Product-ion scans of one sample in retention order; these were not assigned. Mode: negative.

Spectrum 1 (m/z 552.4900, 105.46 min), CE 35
strong (>30%): 478.8242 507.7677 508.7719
medium (5-30%): 405.9073 462.7621 480.8611 489.5334 506.8184 509.7043 522.5274 523.5648 524.9078 526.0480 529.5535 530.4124 533.6318 534.6043 535.4749

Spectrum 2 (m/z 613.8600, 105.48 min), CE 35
strong (>30%): 467.9616 523.7736 542.2156 568.0493 569.2028 569.9163 570.5821 577.5041 583.4951 595.5247
medium (5-30%): 507.7023 540.9998 551.3613 582.7066 592.2531 599.5960 604.4064 605.2839

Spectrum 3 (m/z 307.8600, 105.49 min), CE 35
strong (>30%): 263.7845
medium (5-30%): 289.8790
weak (<5%): 217.8084 233.9446 235.8155 245.9386 264.8166 278.0063 278.8962 279.9581

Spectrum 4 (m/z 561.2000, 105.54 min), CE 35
strong (>30%): 514.8207 516.5550 517.5556 547.8886 551.5336
medium (5-30%): 404.2154 486.8945 490.8022 500.1335 503.8947 524.1121 530.5167 531.9385 533.8192 538.6478 542.3699 543.2694 544.2294

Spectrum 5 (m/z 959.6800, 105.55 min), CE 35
strong (>30%): 812.6700 813.5427 869.5548 875.2380 887.1109 888.6602 913.4936 914.4516 915.6650 917.5703 918.5286 928.3922 933.3809 936.5750 941.6885
medium (5-30%): 670.8301 931.0688 937.6868

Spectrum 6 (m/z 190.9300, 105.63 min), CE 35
strong (>30%): 102.8599
medium (5-30%): 103.9732 119.0518 130.0693 144.9765 148.8964 149.9690 163.0018 175.0095
weak (<5%): 157.0918

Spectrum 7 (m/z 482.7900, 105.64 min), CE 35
strong (>30%): 336.8270 464.6871
medium (5-30%): 292.9553 336.2134 395.2039 409.1711 423.3047 436.9437 440.9171 447.4568 452.9305 455.4657 460.2794
weak (<5%): 379.1540 395.8883 420.7287 421.9594 470.2322

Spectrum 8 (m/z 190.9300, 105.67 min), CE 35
strong (>30%): 146.8118

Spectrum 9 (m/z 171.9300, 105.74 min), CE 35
strong (>30%): 82.0501 125.8376 144.0391 154.0079

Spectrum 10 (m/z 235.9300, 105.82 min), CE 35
strong (>30%): 145.8092
weak (<5%): 192.0454 206.1114

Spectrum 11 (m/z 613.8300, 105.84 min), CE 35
strong (>30%): 523.7524 569.8483 570.7663 583.3345 585.4276 591.0479 595.6623 599.0323 604.4228
medium (5-30%): 539.4565 568.0682 568.9343 580.1010 582.2377 586.8286 589.3089 591.7520 596.5369

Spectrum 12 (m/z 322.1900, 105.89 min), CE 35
strong (>30%): 222.0942 277.9283 303.7611 306.2571 307.3136
medium (5-30%): 117.9132 231.8056 237.1084 251.0354 252.1046 266.1046 266.8258 267.8867 275.9550 278.8550 293.8362 295.6996 304.7684

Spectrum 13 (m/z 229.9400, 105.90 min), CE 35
strong (>30%): 185.9521
medium (5-30%): 184.9012 201.8928 213.0834
weak (<5%): 100.8804 123.9643 158.8078 182.0009 183.8238 187.9315 189.1410 212.0638 214.1032

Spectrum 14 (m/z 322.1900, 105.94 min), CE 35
strong (>30%): 222.1140 237.0433 277.9990 294.0981 306.2599 307.2661
medium (5-30%): 179.8776 194.8168 219.0817 251.1125 261.9580 281.0179 290.7156 291.9065 295.3371 322.1921
weak (<5%): 265.2244 304.9021

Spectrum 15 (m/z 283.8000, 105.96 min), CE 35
strong (>30%): 240.1625 253.3052 265.8904 266.8966
medium (5-30%): 153.0084 199.1584 210.9304 225.9356 236.0400 237.2388 238.0526 241.8839 255.0073 257.0994 263.8489 268.0241
weak (<5%): 227.1799 278.2157

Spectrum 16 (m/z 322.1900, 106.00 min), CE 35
strong (>30%): 222.1493 277.9748 278.8961 303.6767 307.2249
medium (5-30%): 117.9083 191.0782 194.9766 227.0941 237.2531 291.8246 294.1337 304.8282 306.0515
weak (<5%): 175.9039 254.9595 263.1596 267.1142

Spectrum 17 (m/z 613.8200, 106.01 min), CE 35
strong (>30%): 540.3032 551.7917 567.4826 569.8248 570.9133 591.0120 591.9745 595.1893 596.1898 597.8901
medium (5-30%): 523.8630 539.2863 560.8607 562.8403 568.2924 578.2497 585.4866 587.6945

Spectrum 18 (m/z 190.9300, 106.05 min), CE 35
strong (>30%): 146.9165

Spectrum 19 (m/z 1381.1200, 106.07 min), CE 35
strong (>30%): 1119.1685 1337.0260

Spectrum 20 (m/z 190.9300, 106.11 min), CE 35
strong (>30%): 146.8830

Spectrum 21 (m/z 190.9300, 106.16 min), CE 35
strong (>30%): 146.8586

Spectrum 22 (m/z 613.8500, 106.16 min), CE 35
strong (>30%): 561.6337 569.3019 569.9766 576.8710 590.0879 591.2049 591.8740 595.4206 596.3061 599.5622
medium (5-30%): 523.7631 540.0599 547.8682 567.5976 578.9582 584.5861 585.5665 587.6736

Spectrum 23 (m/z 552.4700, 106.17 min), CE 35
strong (>30%): 505.8089 507.7036 516.1740 530.9598 533.9710 534.7230 543.0032
medium (5-30%): 485.0218 498.2869 504.2592 508.4523 509.4410 525.7350 528.7689 529.4880 530.2726 539.3557 544.5181

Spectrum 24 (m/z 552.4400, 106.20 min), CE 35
strong (>30%): 506.9905 507.8158 509.2123 516.4916 523.1740 534.1993 538.8896
medium (5-30%): 462.9127 477.9217 480.7510 514.8820 521.7999 529.0017 530.8120 532.4005 535.0303 542.8338 544.4454

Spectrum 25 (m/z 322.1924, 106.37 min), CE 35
strong (>30%): 222.1212 278.1105 294.1336 303.8333 306.3553 307.3346
medium (5-30%): 117.8996 194.1389 237.2647 279.1523 280.1079 288.0749 291.7193 293.0508 304.9127 309.0010
weak (<5%): 166.0367 223.2525

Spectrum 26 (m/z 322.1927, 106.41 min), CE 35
strong (>30%): 222.0920 278.1339 286.3456 294.1879 303.7825 306.2122 307.3810
medium (5-30%): 203.8031 223.0051 231.9960 237.2254 279.1567 292.7530 304.9677 308.2608
weak (<5%): 236.2616

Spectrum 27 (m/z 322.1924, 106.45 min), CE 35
strong (>30%): 222.1820 278.2028 279.1585 306.2473 307.3188
medium (5-30%): 247.8969 276.9448 303.9547
weak (<5%): 104.8494 181.0305 190.9649 233.8010 244.0420 249.8296 251.1713 265.2628 266.2424 312.7028

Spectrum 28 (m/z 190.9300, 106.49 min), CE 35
strong (>30%): 146.9011

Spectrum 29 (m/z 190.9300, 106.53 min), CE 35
strong (>30%): 146.8297

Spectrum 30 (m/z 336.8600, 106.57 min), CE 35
strong (>30%): 190.9189 292.9494
medium (5-30%): 130.9864 146.9278 262.9188 290.8584 319.7949
weak (<5%): 276.1640 306.0601 310.0641 316.7232

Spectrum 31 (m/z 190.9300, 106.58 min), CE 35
strong (>30%): 146.7908

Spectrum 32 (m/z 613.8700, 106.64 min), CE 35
strong (>30%): 544.8268 548.2839 569.2426 578.5933 596.1615 596.8651 600.4069 612.2073
medium (5-30%): 315.0452 521.8178 541.8488 550.9745 577.8758 582.1099 590.8118 591.4907 595.1929 604.7234

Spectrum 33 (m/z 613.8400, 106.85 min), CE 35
strong (>30%): 524.8411 569.9940 591.0731 604.6695
medium (5-30%): 585.8766

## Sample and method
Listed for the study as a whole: food metagenome, blank sample
MS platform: LTQ-FT (Thermo Fisher Scientific)
Run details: organism: food metagenome; food: Natto
Project: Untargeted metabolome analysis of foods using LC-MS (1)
